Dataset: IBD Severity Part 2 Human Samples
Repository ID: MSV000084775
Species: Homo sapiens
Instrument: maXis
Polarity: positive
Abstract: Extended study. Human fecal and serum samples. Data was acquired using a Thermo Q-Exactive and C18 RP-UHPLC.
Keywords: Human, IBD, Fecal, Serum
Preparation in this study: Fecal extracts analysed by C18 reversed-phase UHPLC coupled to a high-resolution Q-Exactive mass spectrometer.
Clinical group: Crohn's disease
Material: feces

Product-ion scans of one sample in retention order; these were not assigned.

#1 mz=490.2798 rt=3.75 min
#1 (86.097, 54)
#2 (120.081, 58)
#3 (181.086, 63)
#4 (195.066, 67)
#5 (213.076, 112)
#6 (229.102, 52)
#7 (251.093, 999)
#8 (252.097, 210)
#9 (263.143, 165)
#10 (289.191, 569)
#11 (290.197, 69)
#12 (303.208, 69)
#13 (304.221, 49)
#14 (329.192, 76)
#15 (431.172, 133)
#16 (471.256, 131)
#17 (487.264, 164)
#18 (488.305, 100)

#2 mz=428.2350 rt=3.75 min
#1 (86.097, 59)
#2 (151.073, 29)
#3 (154.090, 21)
#4 (157.131, 27)
#5 (165.094, 36)
#6 (199.185, 35)
#7 (213.158, 29)
#8 (276.158, 32)
#9 (277.164, 30)
#10 (304.117, 21)
#11 (326.138, 21)
#12 (356.187, 82)
#13 (371.148, 28)
#14 (373.714, 21)
#15 (382.131, 22)
#16 (426.087, 21)
#17 (426.228, 999)
#18 (428.229, 459)

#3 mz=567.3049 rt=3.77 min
#1 (89.061, 85)
#2 (109.062, 31)
#3 (120.082, 36)
#4 (133.091, 58)
#5 (134.096, 43)
#6 (177.109, 44)
#7 (192.102, 31)
#8 (237.123, 66)
#9 (263.137, 31)
#10 (277.189, 61)
#11 (364.151, 33)
#12 (412.286, 32)
#13 (413.083, 35)
#14 (476.049, 32)
#15 (564.294, 158)
#16 (564.795, 97)
#17 (565.293, 40)
#18 (567.298, 999)

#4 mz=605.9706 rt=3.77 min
#1 (110.072, 159)
#2 (136.073, 85)
#3 (165.094, 126)
#4 (235.105, 76)
#5 (343.168, 125)
#6 (393.215, 75)
#7 (427.263, 675)
#8 (428.258, 125)
#9 (464.218, 64)
#10 (483.237, 62)
#11 (563.293, 65)
#12 (568.297, 62)
#13 (590.273, 67)
#14 (596.635, 97)
#15 (596.970, 76)
#16 (603.293, 999)
#17 (604.195, 61)
#18 (604.295, 452)

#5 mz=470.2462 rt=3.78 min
#1 (130.057, 55)
#2 (164.072, 72)
#3 (165.093, 224)
#4 (247.144, 179)
#5 (248.144, 58)
#6 (282.120, 56)
#7 (287.116, 54)
#8 (346.115, 376)
#9 (347.136, 60)
#10 (374.422, 51)
#11 (449.328, 51)
#12 (453.238, 90)
#13 (467.231, 144)
#14 (467.748, 62)
#15 (468.066, 210)
#16 (468.251, 56)
#17 (468.301, 63)
#18 (470.240, 999)

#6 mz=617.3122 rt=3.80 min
#1 (120.081, 89)
#2 (165.092, 535)
#3 (167.084, 90)
#4 (185.093, 114)
#5 (266.152, 142)
#6 (284.161, 125)
#7 (289.193, 141)
#8 (393.969, 130)
#9 (415.256, 263)
#10 (441.275, 999)
#11 (442.276, 285)
#12 (455.989, 148)
#13 (465.220, 93)
#14 (475.993, 167)
#15 (477.994, 344)
#16 (540.006, 862)
#17 (558.022, 186)
#18 (617.304, 629)

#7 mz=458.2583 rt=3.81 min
#1 (136.077, 134)
#2 (139.074, 77)
#3 (150.067, 173)
#4 (164.071, 192)
#5 (165.092, 999)
#6 (166.093, 137)
#7 (175.078, 73)
#8 (193.087, 92)
#9 (221.081, 163)
#10 (236.035, 103)
#11 (263.128, 428)
#12 (264.130, 65)
#13 (270.070, 82)
#14 (306.169, 95)
#15 (312.077, 82)
#16 (330.091, 238)
#17 (397.211, 89)
#18 (458.256, 344)

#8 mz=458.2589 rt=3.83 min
#1 (86.098, 62)
#2 (135.082, 67)
#3 (136.078, 137)
#4 (150.069, 230)
#5 (164.071, 252)
#6 (165.092, 999)
#7 (166.092, 105)
#8 (181.086, 154)
#9 (193.086, 67)
#10 (206.119, 155)
#11 (221.083, 177)
#12 (263.128, 309)
#13 (276.159, 260)
#14 (306.171, 109)
#15 (312.080, 95)
#16 (330.091, 235)
#17 (456.240, 130)
#18 (458.253, 272)

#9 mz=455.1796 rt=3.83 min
#1 (86.098, 74)
#2 (105.070, 58)
#3 (136.075, 90)
#4 (150.067, 245)
#5 (151.073, 59)
#6 (164.071, 317)
#7 (165.092, 999)
#8 (166.091, 107)
#9 (181.087, 70)
#10 (206.121, 111)
#11 (221.082, 90)
#12 (263.125, 239)
#13 (270.066, 66)
#14 (276.160, 135)
#15 (277.162, 64)
#16 (312.083, 135)
#17 (330.090, 447)
#18 (331.093, 92)

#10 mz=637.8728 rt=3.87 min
#1 (86.096, 183)
#2 (171.150, 134)
#3 (199.144, 94)
#4 (199.181, 549)
#5 (227.176, 999)
#6 (228.177, 136)
#7 (326.245, 930)
#8 (327.245, 189)
#9 (344.685, 100)
#10 (376.225, 106)
#11 (425.313, 304)
#12 (425.715, 271)
#13 (426.315, 100)
#14 (489.304, 107)
#15 (588.378, 202)
#16 (589.384, 102)
#17 (634.341, 577)
#18 (634.844, 231)

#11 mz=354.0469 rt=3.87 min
#1 (105.034, 127)
#2 (109.103, 29)
#3 (217.092, 35)
#4 (245.065, 42)
#5 (245.085, 41)
#6 (261.076, 38)
#7 (271.094, 28)
#8 (272.071, 184)
#9 (273.080, 109)
#10 (274.087, 64)
#11 (290.078, 69)
#12 (291.082, 25)
#13 (305.070, 145)
#14 (306.071, 27)
#15 (325.043, 26)
#16 (326.048, 38)
#17 (336.033, 36)
#18 (354.043, 999)

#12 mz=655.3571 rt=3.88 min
#1 (89.061, 27)
#2 (90.060, 29)
#3 (133.084, 125)
#4 (154.129, 33)
#5 (155.070, 29)
#6 (166.089, 29)
#7 (239.151, 32)
#8 (243.121, 27)
#9 (303.169, 40)
#10 (354.041, 28)
#11 (419.230, 43)
#12 (494.342, 27)
#13 (644.358, 35)
#14 (652.339, 149)
#15 (652.849, 140)
#16 (653.329, 54)
#17 (653.843, 37)
#18 (655.350, 999)

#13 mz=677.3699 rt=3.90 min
#1 (133.086, 133)
#2 (311.078, 26)
#3 (335.063, 46)
#4 (349.167, 36)
#5 (355.061, 37)
#6 (367.209, 30)
#7 (387.187, 31)
#8 (419.233, 54)
#9 (479.248, 45)
#10 (525.288, 51)
#11 (587.457, 28)
#12 (666.376, 34)
#13 (666.873, 31)
#14 (667.749, 26)
#15 (674.360, 168)
#16 (674.854, 90)
#17 (675.355, 72)
#18 (677.364, 999)

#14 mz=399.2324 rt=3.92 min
#1 (79.054, 37)
#2 (80.049, 36)
#3 (105.070, 78)
#4 (109.065, 29)
#5 (119.052, 34)
#6 (121.066, 35)
#7 (122.073, 29)
#8 (133.064, 123)
#9 (135.081, 83)
#10 (150.068, 352)
#11 (151.072, 64)
#12 (165.091, 999)
#13 (166.095, 119)
#14 (166.122, 43)
#15 (216.103, 29)
#16 (220.138, 44)
#17 (239.054, 47)
#18 (247.143, 29)

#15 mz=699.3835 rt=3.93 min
#1 (86.097, 44)
#2 (111.045, 27)
#3 (133.087, 95)
#4 (177.112, 40)
#5 (287.150, 32)
#6 (305.156, 27)
#7 (362.088, 650)
#8 (363.087, 114)
#9 (363.131, 27)
#10 (525.279, 35)
#11 (588.217, 28)
#12 (626.236, 27)
#13 (644.017, 58)
#14 (696.366, 142)
#15 (696.869, 135)
#16 (697.369, 102)
#17 (697.862, 47)
#18 (699.376, 999)

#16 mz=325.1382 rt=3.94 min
#1 (172.040, 64)
#2 (221.074, 51)
#3 (227.074, 52)
#4 (228.081, 81)
#5 (229.083, 45)
#6 (233.064, 43)
#7 (248.087, 162)
#8 (249.091, 35)
#9 (250.067, 95)
#10 (256.078, 144)
#11 (258.072, 999)
#12 (259.076, 226)
#13 (260.079, 28)
#14 (261.058, 253)
#15 (262.061, 39)
#16 (274.064, 28)
#17 (276.082, 394)
#18 (277.087, 88)

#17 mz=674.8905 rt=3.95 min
#1 (89.061, 618)
#2 (133.086, 999)
#3 (166.091, 138)
#4 (175.102, 158)
#5 (177.114, 187)
#6 (217.106, 151)
#7 (243.125, 196)
#8 (283.177, 249)
#9 (331.175, 150)
#10 (333.070, 243)
#11 (375.198, 265)
#12 (419.232, 155)
#13 (437.236, 243)
#14 (569.326, 150)
#15 (591.278, 236)
#16 (666.371, 240)
#17 (666.879, 148)
#18 (673.275, 139)

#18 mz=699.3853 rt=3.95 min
#1 (89.059, 80)
#2 (133.087, 122)
#3 (155.073, 47)
#4 (177.114, 64)
#5 (199.094, 34)
#6 (239.149, 28)
#7 (287.147, 27)
#8 (362.090, 86)
#9 (375.208, 41)
#10 (463.257, 29)
#11 (644.014, 65)
#12 (696.371, 209)
#13 (696.866, 125)
#14 (697.260, 28)
#15 (697.310, 36)
#16 (697.384, 41)
#17 (697.878, 34)
#18 (699.378, 999)

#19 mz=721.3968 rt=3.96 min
#1 (89.063, 29)
#2 (133.086, 117)
#3 (213.125, 43)
#4 (261.130, 31)
#5 (305.154, 33)
#6 (310.114, 27)
#7 (349.181, 71)
#8 (423.259, 52)
#9 (437.240, 38)
#10 (481.267, 28)
#11 (496.203, 28)
#12 (507.596, 42)
#13 (508.259, 31)
#14 (710.396, 48)
#15 (718.380, 120)
#16 (718.880, 183)
#17 (719.390, 95)
#18 (721.389, 999)

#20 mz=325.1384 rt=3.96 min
#1 (172.041, 36)
#2 (221.075, 61)
#3 (227.074, 64)
#4 (228.081, 93)
#5 (229.083, 36)
#6 (247.080, 29)
#7 (248.087, 173)
#8 (250.065, 85)
#9 (251.073, 27)
#10 (252.046, 50)
#11 (256.075, 155)
#12 (258.072, 999)
#13 (259.075, 212)
#14 (261.059, 268)
#15 (262.065, 37)
#16 (276.083, 307)
#17 (277.086, 61)
#18 (286.082, 38)

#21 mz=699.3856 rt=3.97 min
#1 (89.060, 44)
#2 (99.046, 16)
#3 (133.085, 123)
#4 (177.112, 26)
#5 (243.125, 24)
#6 (261.135, 24)
#7 (287.149, 27)
#8 (349.182, 17)
#9 (393.210, 26)
#10 (437.231, 31)
#11 (481.261, 23)
#12 (525.290, 24)
#13 (644.008, 33)
#14 (688.386, 35)
#15 (696.367, 138)
#16 (696.874, 87)
#17 (697.371, 46)
#18 (699.376, 999)

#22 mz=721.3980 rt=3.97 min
#1 (89.061, 91)
#2 (95.053, 35)
#3 (133.086, 215)
#4 (177.111, 84)
#5 (182.085, 37)
#6 (221.143, 81)
#7 (272.181, 46)
#8 (305.159, 91)
#9 (331.173, 43)
#10 (423.258, 69)
#11 (694.031, 39)
#12 (710.409, 59)
#13 (710.923, 47)
#14 (718.378, 77)
#15 (718.897, 113)
#16 (719.275, 61)
#17 (719.373, 90)
#18 (721.389, 999)

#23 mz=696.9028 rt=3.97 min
#1 (89.060, 457)
#2 (131.073, 234)
#3 (133.088, 999)
#4 (134.090, 252)
#5 (177.111, 430)
#6 (221.139, 386)
#7 (243.119, 354)
#8 (261.129, 234)
#9 (287.148, 499)
#10 (305.154, 248)
#11 (331.178, 252)
#12 (371.226, 327)
#13 (688.385, 546)
#14 (688.891, 734)
#15 (689.389, 419)
#16 (695.230, 275)
#17 (695.286, 311)
#18 (695.359, 363)

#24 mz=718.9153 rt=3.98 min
#1 (87.045, 219)
#2 (89.061, 641)
#3 (117.057, 280)
#4 (133.085, 963)
#5 (172.132, 274)
#6 (177.114, 999)
#7 (221.138, 348)
#8 (283.172, 258)
#9 (300.191, 277)
#10 (327.203, 393)
#11 (371.231, 232)
#12 (393.209, 390)
#13 (564.264, 213)
#14 (589.999, 197)
#15 (595.284, 213)
#16 (612.961, 200)
#17 (657.223, 222)
#18 (675.997, 239)

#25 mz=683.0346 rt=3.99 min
#1 (72.082, 133)
#2 (86.097, 124)
#3 (120.080, 82)
#4 (129.101, 74)
#5 (171.114, 62)
#6 (177.112, 65)
#7 (185.166, 999)
#8 (186.168, 223)
#9 (213.161, 633)
#10 (214.164, 124)
#11 (242.152, 125)
#12 (270.183, 259)
#13 (276.136, 78)
#14 (313.222, 80)
#15 (341.222, 104)
#16 (649.998, 70)
#17 (679.368, 66)
#18 (683.033, 142)

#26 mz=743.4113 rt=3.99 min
#1 (89.059, 85)
#2 (111.047, 54)
#3 (133.088, 117)
#4 (221.139, 53)
#5 (303.164, 35)
#6 (349.184, 51)
#7 (393.212, 48)
#8 (525.295, 40)
#9 (569.320, 58)
#10 (727.258, 38)
#11 (732.413, 35)
#12 (732.912, 93)
#13 (740.319, 55)
#14 (740.399, 183)
#15 (740.908, 110)
#16 (741.400, 68)
#17 (741.450, 47)
#18 (743.406, 999)

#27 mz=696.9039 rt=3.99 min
#1 (87.045, 144)
#2 (89.061, 576)
#3 (131.071, 201)
#4 (133.086, 999)
#5 (175.100, 227)
#6 (177.111, 450)
#7 (195.131, 142)
#8 (221.138, 400)
#9 (228.126, 137)
#10 (243.126, 178)
#11 (283.174, 135)
#12 (287.146, 160)
#13 (294.173, 153)
#14 (437.233, 199)
#15 (581.348, 135)
#16 (688.388, 260)
#17 (688.887, 261)
#18 (695.346, 153)

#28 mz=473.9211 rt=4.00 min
#1 (330.196, 47)
#2 (331.198, 39)
#3 (348.204, 272)
#4 (349.208, 66)
#5 (454.270, 74)
#6 (455.273, 26)
#7 (471.259, 27)
#8 (472.280, 999)

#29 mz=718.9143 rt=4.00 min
#1 (89.060, 500)
#2 (131.071, 188)
#3 (133.087, 999)
#4 (175.098, 175)
#5 (243.129, 235)
#6 (283.169, 207)
#7 (305.160, 292)
#8 (327.173, 181)
#9 (349.186, 281)
#10 (393.215, 330)
#11 (437.234, 266)
#12 (472.214, 202)
#13 (481.254, 179)
#14 (525.286, 196)
#15 (710.398, 515)
#16 (710.898, 777)
#17 (716.238, 221)
#18 (716.434, 170)

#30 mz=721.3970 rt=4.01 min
#1 (89.061, 67)
#2 (133.089, 91)
#3 (177.112, 98)
#4 (261.131, 30)
#5 (301.159, 22)
#6 (305.155, 25)
#7 (327.201, 29)
#8 (328.182, 21)
#9 (473.202, 21)
#10 (481.265, 59)
#11 (710.396, 57)
#12 (711.410, 21)
#13 (718.378, 144)
#14 (718.813, 22)
#15 (718.884, 42)
#16 (718.917, 63)
#17 (719.387, 80)
#18 (721.389, 999)

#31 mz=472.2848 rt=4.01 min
#1 (109.045, 37)
#2 (162.021, 58)
#3 (207.113, 175)
#4 (208.118, 42)
#5 (301.157, 35)
#6 (308.091, 34)
#7 (329.189, 76)
#8 (330.196, 228)
#9 (331.200, 142)
#10 (347.198, 116)
#11 (348.205, 999)
#12 (349.207, 184)
#13 (350.211, 42)
#14 (454.161, 59)
#15 (454.269, 116)
#16 (455.262, 45)
#17 (470.264, 78)
#18 (472.280, 490)

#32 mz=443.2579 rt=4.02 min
#1 (105.070, 32)
#2 (122.074, 22)
#3 (134.073, 36)
#4 (135.080, 24)
#5 (150.068, 184)
#6 (151.073, 29)
#7 (165.092, 999)
#8 (166.095, 138)
#9 (249.123, 39)
#10 (262.148, 49)
#11 (291.171, 38)
#12 (364.284, 24)
#13 (443.254, 88)

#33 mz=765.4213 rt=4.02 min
#1 (89.062, 78)
#2 (133.087, 233)
#3 (177.113, 99)
#4 (349.182, 100)
#5 (354.225, 46)
#6 (437.233, 48)
#7 (466.171, 47)
#8 (479.116, 58)
#9 (589.283, 52)
#10 (705.868, 46)
#11 (714.623, 45)
#12 (754.931, 109)
#13 (755.937, 49)
#14 (762.395, 148)
#15 (762.909, 141)
#16 (763.424, 69)
#17 (763.888, 48)
#18 (765.418, 999)

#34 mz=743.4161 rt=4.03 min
#1 (89.060, 516)
#2 (133.087, 637)
#3 (177.111, 441)
#4 (201.113, 119)
#5 (233.158, 117)
#6 (243.130, 130)
#7 (265.165, 120)
#8 (287.148, 117)
#9 (349.189, 170)
#10 (525.285, 114)
#11 (618.237, 123)
#12 (695.182, 143)
#13 (732.414, 510)
#14 (732.918, 191)
#15 (740.393, 999)
#16 (740.908, 670)
#17 (741.398, 519)
#18 (741.909, 308)

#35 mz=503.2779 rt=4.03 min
#1 (87.043, 161)
#2 (124.074, 130)
#3 (133.086, 146)
#4 (151.082, 116)
#5 (181.089, 136)
#6 (201.125, 146)
#7 (260.162, 120)
#8 (303.207, 489)
#9 (325.122, 132)
#10 (377.163, 143)
#11 (385.106, 137)
#12 (393.210, 216)
#13 (411.181, 144)
#14 (437.176, 152)
#15 (481.258, 302)
#16 (484.188, 166)
#17 (501.221, 143)
#18 (501.261, 999)

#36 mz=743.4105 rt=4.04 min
#1 (89.058, 35)
#2 (133.085, 83)
#3 (177.115, 33)
#4 (195.125, 26)
#5 (283.177, 30)
#6 (284.203, 25)
#7 (305.159, 30)
#8 (349.184, 31)
#9 (383.267, 49)
#10 (393.214, 25)
#11 (481.253, 33)
#12 (525.293, 38)
#13 (732.413, 34)
#14 (740.393, 181)
#15 (740.899, 79)
#16 (741.405, 80)
#17 (741.904, 38)
#18 (743.402, 999)

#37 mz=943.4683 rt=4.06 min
#1 (199.109, 147)
#2 (279.115, 183)
#3 (318.167, 978)
#4 (319.165, 337)
#5 (348.140, 214)
#6 (461.216, 189)
#7 (465.235, 367)
#8 (466.238, 154)
#9 (495.200, 324)
#10 (513.222, 178)
#11 (552.268, 235)
#12 (580.296, 140)
#13 (598.305, 190)
#14 (608.290, 329)
#15 (609.298, 267)
#16 (626.299, 445)
#17 (627.304, 193)
#18 (943.458, 999)

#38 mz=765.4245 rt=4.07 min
#1 (89.060, 61)
#2 (133.087, 49)
#3 (243.125, 34)
#4 (265.167, 26)
#5 (284.125, 24)
#6 (349.180, 47)
#7 (401.206, 80)
#8 (437.244, 53)
#9 (481.266, 42)
#10 (502.240, 23)
#11 (506.260, 24)
#12 (644.008, 28)
#13 (747.331, 24)
#14 (762.328, 29)
#15 (762.408, 103)
#16 (762.905, 127)
#17 (763.416, 43)
#18 (765.417, 999)

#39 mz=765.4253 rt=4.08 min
#1 (89.060, 167)
#2 (133.086, 258)
#3 (177.114, 107)
#4 (203.140, 53)
#5 (210.120, 47)
#6 (303.175, 56)
#7 (375.199, 47)
#8 (393.206, 54)
#9 (437.247, 50)
#10 (463.255, 63)
#11 (464.195, 47)
#12 (526.296, 57)
#13 (587.299, 47)
#14 (762.396, 133)
#15 (762.483, 53)
#16 (762.918, 94)
#17 (763.436, 129)
#18 (765.418, 999)

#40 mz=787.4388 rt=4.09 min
#1 (89.061, 56)
#2 (133.084, 100)
#3 (177.111, 108)
#4 (221.136, 48)
#5 (303.170, 41)
#6 (349.184, 64)
#7 (393.217, 62)
#8 (437.235, 58)
#9 (525.287, 50)
#10 (582.298, 39)
#11 (777.439, 45)
#12 (783.315, 43)
#13 (784.419, 143)
#14 (784.493, 41)
#15 (784.937, 127)
#16 (785.334, 41)
#17 (785.423, 87)
#18 (787.429, 999)

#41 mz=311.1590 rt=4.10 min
#1 (109.045, 999)
#2 (110.049, 77)
#3 (116.050, 187)
#4 (140.050, 47)
#5 (166.066, 110)
#6 (221.065, 125)
#7 (222.071, 77)
#8 (227.074, 118)
#9 (234.072, 276)
#10 (235.080, 73)
#11 (240.082, 42)
#12 (241.089, 34)
#13 (242.096, 49)
#14 (246.072, 97)
#15 (247.080, 274)
#16 (248.084, 44)
#17 (261.095, 37)
#18 (262.103, 201)

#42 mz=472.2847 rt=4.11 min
#1 (124.076, 47)
#2 (166.086, 52)
#3 (168.065, 83)
#4 (180.102, 607)
#5 (181.105, 125)
#6 (207.116, 86)
#7 (303.170, 49)
#8 (329.184, 97)
#9 (330.195, 222)
#10 (331.202, 101)
#11 (347.159, 108)
#12 (347.197, 111)
#13 (348.205, 999)
#14 (349.209, 268)
#15 (350.215, 34)
#16 (454.271, 80)
#17 (455.273, 40)
#18 (472.280, 317)

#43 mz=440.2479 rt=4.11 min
#1 (121.064, 74)
#2 (137.058, 58)
#3 (149.060, 66)
#4 (150.067, 127)
#5 (151.076, 98)
#6 (165.092, 562)
#7 (166.063, 81)
#8 (179.095, 134)
#9 (181.087, 999)
#10 (182.089, 72)
#11 (192.103, 53)
#12 (231.114, 145)
#13 (364.284, 61)
#14 (370.202, 114)
#15 (382.188, 138)
#16 (425.243, 360)
#17 (426.250, 72)
#18 (440.245, 360)

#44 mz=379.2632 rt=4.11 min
#1 (99.043, 35)
#2 (105.070, 39)
#3 (117.071, 40)
#4 (129.066, 31)
#5 (137.096, 56)
#6 (138.126, 60)
#7 (166.123, 103)
#8 (179.106, 59)
#9 (180.139, 134)
#10 (208.134, 999)
#11 (209.140, 132)
#12 (226.143, 155)
#13 (291.180, 28)

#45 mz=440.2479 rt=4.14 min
#1 (127.040, 73)
#2 (149.063, 68)
#3 (150.068, 134)
#4 (163.078, 122)
#5 (165.091, 554)
#6 (166.062, 105)
#7 (166.092, 110)
#8 (179.095, 116)
#9 (181.087, 999)
#10 (184.098, 121)
#11 (231.113, 164)
#12 (233.132, 80)
#13 (246.149, 93)
#14 (367.172, 89)
#15 (370.210, 109)
#16 (425.243, 404)
#17 (426.252, 98)
#18 (440.245, 529)

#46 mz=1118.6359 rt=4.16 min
#1 (155.069, 34)
#2 (425.308, 57)
#3 (475.292, 37)
#4 (513.258, 34)
#5 (531.257, 602)
#6 (532.261, 195)
#7 (533.254, 44)
#8 (560.380, 38)
#9 (588.382, 53)
#10 (589.384, 46)
#11 (685.431, 50)
#12 (694.322, 139)
#13 (695.329, 75)
#14 (697.326, 34)
#15 (793.390, 32)
#16 (871.527, 34)
#17 (972.540, 45)
#18 (1118.627, 999)

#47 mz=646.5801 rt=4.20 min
#1 (86.095, 90)
#2 (102.056, 75)
#3 (110.074, 95)
#4 (120.081, 116)
#5 (136.076, 201)
#6 (248.160, 122)
#7 (297.172, 77)
#8 (379.186, 156)
#9 (446.263, 212)
#10 (457.215, 101)
#11 (457.705, 84)
#12 (493.248, 73)
#13 (521.735, 69)
#14 (614.322, 71)
#15 (622.298, 185)
#16 (623.295, 119)
#17 (644.010, 999)
#18 (645.008, 207)

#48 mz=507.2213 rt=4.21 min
#1 (120.083, 109)
#2 (139.037, 93)
#3 (165.092, 999)
#4 (166.094, 132)
#5 (198.105, 55)
#6 (199.178, 73)
#7 (275.180, 100)
#8 (363.124, 67)
#9 (379.084, 57)
#10 (379.187, 56)
#11 (411.250, 66)
#12 (427.257, 246)
#13 (476.253, 56)
#14 (504.246, 87)
#15 (505.271, 96)

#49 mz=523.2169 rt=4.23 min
#1 (84.080, 28)
#2 (135.043, 53)
#3 (150.068, 44)
#4 (165.055, 26)
#5 (165.091, 151)
#6 (167.071, 999)
#7 (168.074, 67)
#8 (247.030, 86)
#9 (260.167, 119)
#10 (261.167, 36)
#11 (277.192, 143)
#12 (289.195, 114)
#13 (441.275, 112)
#14 (442.287, 42)
#15 (443.255, 746)
#16 (444.260, 229)
#17 (445.257, 42)
#18 (523.212, 65)

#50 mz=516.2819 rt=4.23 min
#1 (70.066, 12)
#2 (86.096, 19)
#3 (98.097, 11)
#4 (165.089, 25)
#5 (175.093, 10)
#6 (194.116, 12)
#7 (207.059, 10)
#8 (213.122, 10)
#9 (289.187, 20)
#10 (297.146, 16)
#11 (368.333, 20)
#12 (391.098, 14)
#13 (396.327, 400)
#14 (397.333, 90)
#15 (398.332, 28)
#16 (418.311, 25)
#17 (428.119, 10)
#18 (516.277, 999)

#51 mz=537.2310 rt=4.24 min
#1 (70.065, 49)
#2 (151.074, 51)
#3 (167.069, 608)
#4 (168.077, 127)
#5 (195.096, 46)
#6 (259.163, 50)
#7 (291.209, 514)
#8 (292.211, 103)
#9 (303.208, 62)
#10 (396.118, 45)
#11 (443.254, 47)
#12 (447.244, 48)
#13 (451.215, 49)
#14 (454.196, 49)
#15 (457.270, 999)
#16 (458.272, 386)
#17 (465.254, 58)
#18 (535.333, 45)

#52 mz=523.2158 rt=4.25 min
#1 (95.050, 30)
#2 (107.051, 29)
#3 (120.082, 31)
#4 (135.045, 56)
#5 (165.090, 38)
#6 (167.071, 999)
#7 (168.072, 101)
#8 (247.033, 93)
#9 (260.164, 119)
#10 (261.167, 37)
#11 (277.192, 199)
#12 (278.195, 48)
#13 (289.195, 37)
#14 (290.195, 31)
#15 (443.255, 682)
#16 (444.261, 264)
#17 (445.263, 58)
#18 (523.208, 38)

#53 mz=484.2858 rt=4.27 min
#1 (191.118, 36)
#2 (196.097, 132)
#3 (197.102, 21)
#4 (207.115, 26)
#5 (219.115, 63)
#6 (221.130, 58)
#7 (235.143, 26)
#8 (237.131, 30)
#9 (249.161, 19)
#10 (252.153, 31)
#11 (424.224, 91)
#12 (425.224, 20)
#13 (426.201, 45)
#14 (441.227, 57)
#15 (452.255, 240)
#16 (453.255, 82)
#17 (467.283, 30)
#18 (484.280, 999)

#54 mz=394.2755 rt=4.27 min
#1 (119.083, 716)
#2 (121.084, 547)
#3 (154.122, 622)
#4 (157.101, 641)
#5 (195.153, 556)
#6 (199.142, 660)
#7 (205.141, 773)
#8 (245.104, 999)
#9 (272.910, 556)

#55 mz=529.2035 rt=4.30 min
#1 (107.050, 23)
#2 (142.937, 31)
#3 (164.013, 20)
#4 (173.058, 869)
#5 (174.062, 66)
#6 (191.067, 21)
#7 (206.089, 22)
#8 (207.068, 22)
#9 (238.059, 31)
#10 (312.185, 21)
#11 (393.143, 22)
#12 (410.061, 21)
#13 (449.242, 999)
#14 (450.203, 32)
#15 (450.244, 202)
#16 (451.246, 81)
#17 (495.234, 26)

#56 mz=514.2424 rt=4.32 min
#1 (151.077, 27)
#2 (164.017, 427)
#3 (165.024, 58)
#4 (166.012, 22)
#5 (177.091, 20)
#6 (178.032, 23)
#7 (196.043, 234)
#8 (197.048, 38)
#9 (207.035, 48)
#10 (210.063, 24)
#11 (238.054, 999)
#12 (239.057, 134)
#13 (240.052, 37)
#14 (260.166, 126)
#15 (261.165, 32)
#16 (277.191, 190)
#17 (278.191, 20)
#18 (514.236, 240)

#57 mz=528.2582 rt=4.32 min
#1 (164.017, 318)
#2 (165.021, 47)
#3 (173.058, 71)
#4 (177.095, 23)
#5 (196.043, 248)
#6 (207.036, 40)
#7 (210.060, 57)
#8 (238.054, 999)
#9 (239.058, 163)
#10 (240.051, 51)
#11 (248.153, 52)
#12 (260.166, 101)
#13 (261.163, 29)
#14 (291.207, 735)
#15 (292.210, 131)
#16 (449.241, 106)
#17 (450.242, 25)
#18 (528.253, 564)

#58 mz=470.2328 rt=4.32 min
#1 (109.100, 26)
#2 (137.064, 23)
#3 (138.059, 23)
#4 (165.086, 29)
#5 (180.102, 58)
#6 (213.101, 26)
#7 (275.101, 23)
#8 (286.128, 21)
#9 (290.120, 111)
#10 (291.122, 23)
#11 (317.150, 42)
#12 (345.145, 999)
#13 (346.150, 253)
#14 (347.150, 74)

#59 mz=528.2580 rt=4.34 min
#1 (164.017, 429)
#2 (165.024, 29)
#3 (173.058, 30)
#4 (177.094, 31)
#5 (196.043, 270)
#6 (207.037, 49)
#7 (210.056, 34)
#8 (238.053, 999)
#9 (239.058, 157)
#10 (240.052, 52)
#11 (260.164, 107)
#12 (261.160, 49)
#13 (291.206, 716)
#14 (292.210, 128)
#15 (293.215, 29)
#16 (449.242, 284)
#17 (450.247, 39)
#18 (528.252, 668)

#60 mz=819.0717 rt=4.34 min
#1 (70.066, 39)
#2 (171.113, 55)
#3 (199.109, 66)
#4 (221.113, 50)
#5 (282.146, 65)
#6 (300.155, 47)
#7 (301.156, 27)
#8 (318.167, 999)
#9 (319.169, 163)
#10 (427.257, 54)
#11 (463.251, 48)
#12 (465.232, 152)
#13 (466.237, 54)
#14 (552.261, 86)
#15 (553.271, 42)
#16 (665.348, 77)
#17 (806.738, 33)
#18 (812.722, 30)
